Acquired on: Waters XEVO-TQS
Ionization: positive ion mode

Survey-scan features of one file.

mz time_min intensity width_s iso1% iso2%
570.771 3.29 1.2e7 9 - -
760.939 3.31 1.3e7 28 - -
760.875 3.31 1.2e7 22 - -
542.606 3.31 1.2e7 27 - -
487.941 3.33 1.1e7 8 - -
799.791 3.35 1.1e7 11 - -
415.094 3.35 1.0e7 13 - -
460.608 3.37 1.3e7 26 - -
326.305 3.38 1.3e7 35 - -
686.819 3.38 1.2e7 9 - -
269.394 3.38 1.0e7 9 - -
799.727 3.40 1.3e7 12 - -
832.946 3.40 1.1e7 13 - -
831.666 3.42 1.2e7 12 - -
349.415 3.42 1.2e7 17 - -
358.953 3.42 1.1e7 8 - -
268.626 3.42 1.1e7 14 - -
144.555 3.44 1.1e7 11 - -
686.499 3.48 1.0e7 16 - -
832.370 3.49 1.1e7 10 - -
414.902 3.49 1.1e7 9 - -
800.239 3.49 9.8e6 11 - -
358.377 3.51 1.2e7 5 - -
760.747 3.51 1.1e7 7 - -
798.447 3.51 1.0e7 4 - -
270.290 3.53 1.3e7 19 - -
516.746 3.53 1.2e7 25 - -
402.483 3.53 1.2e7 46 - -
402.035 3.53 1.2e7 9 - -
326.561 3.53 1.1e7 17 - -
128.741 3.53 1.1e7 11 - -
570.067 3.55 1.2e7 14 - -
128.805 3.57 1.1e7 14 - -
683.362 3.57 1.1e7 12 - -
357.097 3.57 1.1e7 7 - -
414.966 3.57 1.0e7 22 - -
415.158 3.58 1.1e7 13 - -
326.177 3.60 1.1e7 10 - -
356.649 3.60 1.0e7 12 - -
799.983 3.60 1.0e7 7 - -
240.586 3.62 1.2e7 12 - -
305.692 3.62 1.2e7 24 - -
144.619 3.66 1.3e7 57 - -
144.555 3.66 1.2e7 10 - -
326.433 3.66 1.1e7 21 - -
348.775 3.66 1.1e7 9 - -
609.497 3.66 1.1e7 11 - -
487.941 3.68 1.1e7 20 - -
832.370 3.69 1.1e7 5 - -
800.111 3.71 9.5e6 9 - -
128.741 3.73 1.2e7 12 - -
402.035 3.77 1.1e7 13 - -
326.177 3.79 1.2e7 10 - -
460.608 3.80 1.1e7 24 - -
570.707 3.80 1.1e7 11 - -
267.410 3.82 1.4e7 29 - -
570.643 3.82 1.1e7 11 - -
516.746 3.82 1.1e7 12 - -
145.195 3.84 1.4e7 157 - -
760.811 3.84 1.2e7 16 - -
402.419 3.86 1.2e7 21 - -
326.498 3.86 1.1e7 20 - -
686.371 3.86 1.0e7 11 - -
760.683 3.88 1.3e7 5 - -
348.775 3.88 1.3e7 13 - -
760.747 3.89 1.2e7 31 - -
832.178 3.89 1.0e7 13 - -
359.146 3.89 1.0e7 13 - -
415.094 3.95 1.1e7 25 - -
799.791 3.97 1.0e7 9 - -
683.362 3.97 9.7e6 12 - -
344.934 3.99 1.2e7 7 - -
415.158 3.99 1.1e7 10 - -
344.806 3.99 1.1e7 21 - -
144.555 4.00 1.2e7 12 - -
799.919 4.00 1.1e7 11 - -
760.875 4.00 1.0e7 15 - -
262.480 4.02 1.4e7 48 - -
798.383 4.02 1.1e7 12 - -
263.248 4.04 1.4e7 64 - -
570.579 4.06 1.1e7 8 - -
570.643 4.06 1.1e7 9 - -
799.663 4.06 1.1e7 9 - -
760.683 4.08 1.2e7 7 - -
239.754 4.08 1.2e7 7 - -
402.099 4.09 1.2e7 23 - -
326.433 4.09 1.2e7 14 - -
799.727 4.09 1.2e7 44 - -
344.998 4.09 1.1e7 12 - -
180.471 4.09 1.1e7 9 - -
362.986 4.09 1.0e7 7 - -
402.548 4.11 1.0e7 11 - -
402.483 4.13 1.2e7 8 - -
760.811 4.13 1.2e7 9 - -
362.858 4.13 1.1e7 44 - -
516.682 4.13 1.1e7 14 - -
542.542 4.15 1.3e7 29 - -
305.692 4.15 1.2e7 12 - -
542.606 4.15 1.1e7 33 - -
760.555 4.15 1.1e7 13 - -
799.599 4.17 1.1e7 13 - -
570.067 4.19 1.2e7 24 - -
401.971 4.19 1.2e7 11 - -
487.877 4.19 1.2e7 22 - -
250.829 4.20 1.1e7 5 - -
402.035 4.22 1.2e7 17 - -
348.775 4.22 1.1e7 22 - -
799.983 4.26 1.2e7 16 - -
460.608 4.28 1.1e7 12 - -
401.907 4.28 9.4e6 10 - -
761.003 4.31 1.1e7 9 - -
387.760 4.33 1.2e7 9 - -
760.811 4.33 1.0e7 5 - -
800.111 4.35 1.2e7 16 - -
798.383 4.35 1.1e7 11 - -
326.177 4.35 1.1e7 20 - -
757.355 4.35 1.1e7 12 - -
250.701 4.37 1.1e7 9 - -
570.515 4.46 1.2e7 13 - -
609.561 4.46 1.2e7 67 - -
460.543 4.46 1.1e7 14 - -
798.447 4.48 1.3e7 64 - -
144.555 4.48 1.2e7 17 - -
326.369 4.49 1.1e7 27 - -
799.663 4.49 1.0e7 19 - -
362.794 4.51 1.4e7 217 - -
362.922 4.51 1.1e7 10 - -
129.125 4.53 1.5e7 70 - -
516.682 4.53 1.2e7 20 - -
253.005 4.53 1.1e7 15 - -
760.811 4.55 1.1e7 4 - -
402.035 4.55 1.1e7 20 - -
542.606 4.57 1.1e7 11 - -
402.419 4.59 1.4e7 42 - -
362.858 4.59 1.2e7 15 - -
799.855 4.59 1.0e7 7 - -
760.939 4.60 1.2e7 15 - -
760.619 4.60 1.2e7 54 - -
161.841 4.62 1.3e7 13 - -
161.777 4.62 1.2e7 14 - -
570.131 4.62 1.0e7 9 - -
348.903 4.64 1.3e7 14 - -
760.683 4.64 1.2e7 28 - -
161.969 4.66 1.2e7 22 - -
760.875 4.66 1.0e7 8 - -
128.677 4.68 1.4e7 63 - -
348.967 4.68 1.2e7 28 - -
542.542 4.68 1.2e7 12 - -
162.033 4.68 1.1e7 13 - -
799.791 4.68 1.1e7 21 - -
128.805 4.70 1.4e7 85 - -
129.189 4.70 1.3e7 62 - -
402.483 4.70 1.2e7 11 - -
326.433 4.70 9.9e6 5 - -
128.741 4.71 1.4e7 63 - -
348.839 4.73 1.0e7 7 - -
610.201 4.75 1.3e7 76 - -
239.754 4.75 1.1e7 8 - -
356.393 4.77 1.3e7 35 - -
460.095 4.77 1.3e7 8 - -
570.259 4.79 1.2e7 21 - -
761.067 4.80 1.1e7 8 - -
570.323 4.82 1.2e7 23 - -
460.031 4.82 1.2e7 9 - -
534.157 4.82 1.1e7 9 - -
757.355 4.84 1.2e7 23 - -
800.047 4.86 1.2e7 36 - -
140.393 4.88 1.3e7 15 - -
349.223 4.90 1.2e7 7 - -
542.542 4.90 1.1e7 9 - -
387.760 4.95 1.1e7 15 - -
357.161 4.97 1.2e7 55 - -
305.692 4.99 1.2e7 31 - -
533.901 4.99 9.9e6 8 - -
460.287 5.00 1.1e7 5 - -
578.324 5.00 1.0e7 11 - -
348.903 5.00 9.9e6 10 - -
799.535 5.04 1.4e7 191 - -
799.663 5.04 1.3e7 61 - -
578.260 5.04 1.2e7 10 - -
542.094 5.10 1.4e7 50 - -
268.498 5.10 1.4e7 41 - -
460.095 5.10 1.3e7 14 - -
460.352 5.10 1.2e7 11 - -
570.451 5.10 1.1e7 9 - -
799.727 5.13 1.4e7 19 - -
516.554 5.13 1.1e7 26 - -
542.030 5.17 1.1e7 8 - -
800.111 5.17 1.1e7 8 - -
709.925 5.17 1.0e7 13 - -
516.618 5.19 1.4e7 7 - -
401.907 5.19 1.1e7 19 - -
348.967 5.19 1.0e7 16 - -
800.047 5.24 1.2e7 9 - -
570.451 5.24 1.1e7 11 - -
622.170 5.26 1.1e7 9 - -
799.983 5.26 1.1e7 12 - -
359.146 5.28 1.4e7 67 - -
250.509 5.28 1.2e7 28 - -
460.287 5.28 1.1e7 12 - -
798.319 5.30 1.2e7 7 - -
799.791 5.30 1.2e7 14 - -
358.249 5.31 1.3e7 14 - -
161.649 5.33 1.3e7 19 - -
161.713 5.33 1.1e7 8 - -
610.329 5.33 1.1e7 14 - -
356.457 5.37 1.4e7 140 - -
402.419 5.37 1.3e7 34 - -
686.435 5.37 1.2e7 17 - -
686.499 5.39 1.2e7 8 - -
459.967 5.39 1.2e7 25 - -
144.619 5.40 1.3e7 12 - -
799.151 5.42 1.5e7 230 - -
799.727 5.44 1.3e7 22 - -
356.393 5.44 1.3e7 12 - -
622.234 5.46 1.2e7 9 - -
622.170 5.46 1.2e7 9 - -
710.054 5.46 1.1e7 17 - -
686.819 5.48 1.2e7 7 - -
578.324 5.50 1.2e7 11 - -
622.426 5.50 1.1e7 10 - -
402.355 5.51 1.4e7 115 - -
490.053 5.51 1.2e7 32 - -
577.876 5.53 1.3e7 12 - -
578.388 5.53 1.2e7 33 - -
799.791 5.55 1.3e7 21 - -
621.914 5.55 1.2e7 16 - -
357.161 5.55 1.2e7 9 - -
489.925 5.55 1.2e7 10 - -
799.343 5.57 1.5e7 196 - -
516.234 5.59 1.3e7 50 - -
761.259 5.59 1.2e7 13 - -
577.812 5.59 1.1e7 15 - -
388.656 5.61 1.4e7 22 - -
516.554 5.61 1.2e7 11 - -
490.117 5.61 1.2e7 15 - -
445.885 5.61 1.1e7 5 - -
609.561 5.62 1.3e7 13 - -
145.195 5.62 1.2e7 12 - -
534.413 5.66 1.3e7 58 - -
799.919 5.66 1.2e7 15 - -
751.018 5.68 1.2e7 16 - -
542.222 5.70 1.3e7 22 - -
489.989 5.71 1.2e7 23 - -
800.111 5.71 1.1e7 13 - -
402.099 5.73 1.5e7 123 - -
402.291 5.73 1.4e7 105 - -
533.965 5.73 1.2e7 11 - -
799.599 5.77 1.4e7 113 - -
542.478 5.77 1.2e7 21 - -
577.876 5.77 1.2e7 7 - -
534.477 5.79 1.4e7 10 - -
750.698 5.79 1.2e7 12 - -
490.309 5.79 1.2e7 4 - -
401.971 5.79 1.2e7 14 - -
686.819 5.79 1.1e7 9 - -
445.949 5.81 1.2e7 9 - -
445.885 5.82 1.3e7 10 - -
542.030 5.82 1.1e7 12 - -
516.490 5.82 1.1e7 9 - -
622.234 5.84 1.3e7 31 - -
799.855 5.84 1.2e7 20 - -
799.983 5.84 1.1e7 25 - -
710.118 5.86 1.2e7 12 - -
402.483 5.90 1.3e7 25 - -
686.435 5.90 1.3e7 15 - -
489.925 5.91 1.2e7 14 - -
710.054 5.91 1.1e7 8 - -
542.094 5.93 1.3e7 17 - -
401.907 5.95 1.3e7 11 - -
577.812 5.95 1.2e7 9 - -
516.298 5.95 1.1e7 9 - -
402.035 5.99 1.4e7 83 - -
578.324 5.99 1.4e7 24 - -
459.903 6.01 1.3e7 34 - -
446.013 6.02 1.2e7 37 - -
609.625 6.04 1.3e7 123 - -
750.890 6.04 1.2e7 8 - -
445.821 6.06 1.2e7 9 - -
516.042 6.08 1.4e7 14 - -
161.649 6.08 1.3e7 10 - -
534.477 6.08 1.2e7 7 - -
489.989 6.10 1.3e7 8 - -
799.919 6.10 1.3e7 9 - -
686.499 6.12 1.5e7 13 - -
490.053 6.12 1.4e7 11 - -
761.259 6.12 1.3e7 16 - -
609.689 6.12 1.3e7 19 - -
487.813 6.13 1.4e7 8 - -
516.106 6.13 1.2e7 11 - -
359.146 6.15 1.5e7 82 - -
686.371 6.17 1.5e7 111 - -
542.414 6.17 1.3e7 13 - -
402.419 6.17 1.3e7 16 - -
621.914 6.19 1.3e7 14 - -
489.861 6.19 1.3e7 22 - -
490.373 6.19 1.3e7 13 - -
240.522 6.19 1.2e7 11 - -
339.621 6.19 1.2e7 7 - -
268.498 6.21 1.4e7 32 - -
751.082 6.21 1.2e7 11 - -
761.195 6.22 1.4e7 49 - -
622.362 6.22 1.3e7 37 - -
683.362 6.22 1.3e7 15 - -
799.471 6.24 1.5e7 118 - -
666.144 6.24 1.3e7 15 - -
516.234 6.24 1.2e7 11 - -
542.286 6.24 1.1e7 10 - -
534.413 6.26 1.4e7 12 - -
542.158 6.26 1.2e7 7 - -
799.663 6.32 1.2e7 9 - -
686.499 6.33 1.3e7 7 - -
542.350 6.33 1.3e7 10 - -
515.978 6.35 1.2e7 28 - -
358.249 6.37 1.2e7 14 - -
621.850 6.39 1.3e7 9 - -
610.201 6.39 1.3e7 33 - -
710.182 6.42 1.2e7 9 - -
750.698 6.44 1.4e7 14 - -
577.812 6.44 1.3e7 25 - -
339.941 6.44 1.1e7 11 - -
761.259 6.46 1.4e7 11 - -
402.035 6.46 1.3e7 7 - -
799.727 6.46 1.2e7 8 - -
761.131 6.48 1.5e7 122 - -
622.298 6.48 1.4e7 61 - -
578.452 6.48 1.3e7 15 - -
665.888 6.48 1.3e7 10 - -
268.498 6.50 1.3e7 13 - -
686.435 6.52 1.4e7 29 - -
339.621 6.53 1.3e7 12 - -
516.298 6.53 1.3e7 10 - -
388.656 6.53 1.2e7 11 - -
609.561 6.53 1.2e7 10 - -
144.747 6.55 1.4e7 42 - -
357.097 6.55 1.3e7 7 - -
341.349 6.62 1.5e7 14 - -
609.817 6.62 1.5e7 57 - -
710.310 6.64 1.2e7 7 - -
621.850 6.66 1.3e7 5 - -
750.634 6.66 1.2e7 22 - -
750.762 6.68 1.3e7 54 - -
490.373 6.70 1.3e7 15 - -
799.279 6.73 1.3e7 9 - -
144.811 6.75 1.3e7 27 - -
665.952 6.75 1.3e7 7 - -
609.881 6.77 1.4e7 27 - -
533.773 6.77 1.3e7 31 - -
609.945 6.79 1.3e7 15 - -
446.013 6.81 1.3e7 32 - -
445.885 6.81 1.3e7 11 - -
446.077 6.83 1.4e7 12 - -
402.355 6.83 1.4e7 33 - -
710.310 6.83 1.4e7 17 - -
487.813 6.84 1.5e7 36 - -
798.319 6.84 1.3e7 33 - -
750.698 6.86 1.3e7 7 - -
710.246 6.86 1.3e7 8 - -
621.850 6.86 1.3e7 11 - -
710.182 6.88 1.3e7 9 - -
446.205 6.90 1.4e7 15 - -
339.557 6.93 1.3e7 19 - -
683.362 6.95 1.4e7 25 - -
577.748 6.97 1.4e7 24 - -
402.099 7.01 1.5e7 35 - -
253.261 7.01 1.3e7 7 - -
761.195 7.03 1.4e7 17 - -
144.747 7.03 1.3e7 12 - -
446.269 7.04 1.2e7 11 - -
402.035 7.08 1.5e7 62 - -
490.437 7.12 1.4e7 7 - -
798.703 7.13 1.5e7 8 - -
359.082 7.13 1.4e7 9 - -
145.195 7.13 1.3e7 7 - -
359.594 7.15 1.5e7 14 - -
666.016 7.17 1.5e7 21 - -
240.522 7.23 1.2e7 9 - -
343.910 7.24 1.5e7 38 - -
710.054 7.28 1.4e7 17 - -
388.592 7.28 1.4e7 19 - -
709.925 7.30 1.3e7 12 - -
144.683 7.30 1.2e7 9 - -
117.857 7.34 1.4e7 13 - -
534.541 7.39 1.3e7 4 - -
343.974 7.39 1.3e7 12 - -
145.195 7.41 1.4e7 8 - -
761.131 7.41 1.3e7 19 - -
239.818 7.41 1.3e7 15 - -
387.824 7.43 1.5e7 38 - -
402.099 7.43 1.5e7 27 - -
339.429 7.43 1.4e7 73 - -
710.310 7.43 1.4e7 11 - -
666.400 7.43 1.3e7 40 - -
344.038 7.43 1.2e7 10 - -
140.009 7.44 1.2e7 9 - -
144.683 7.44 1.2e7 16 - -
401.971 7.50 1.4e7 8 - -
343.718 7.52 1.4e7 37 - -
754.218 7.52 1.3e7 9 - -
402.163 7.54 1.3e7 12 - -
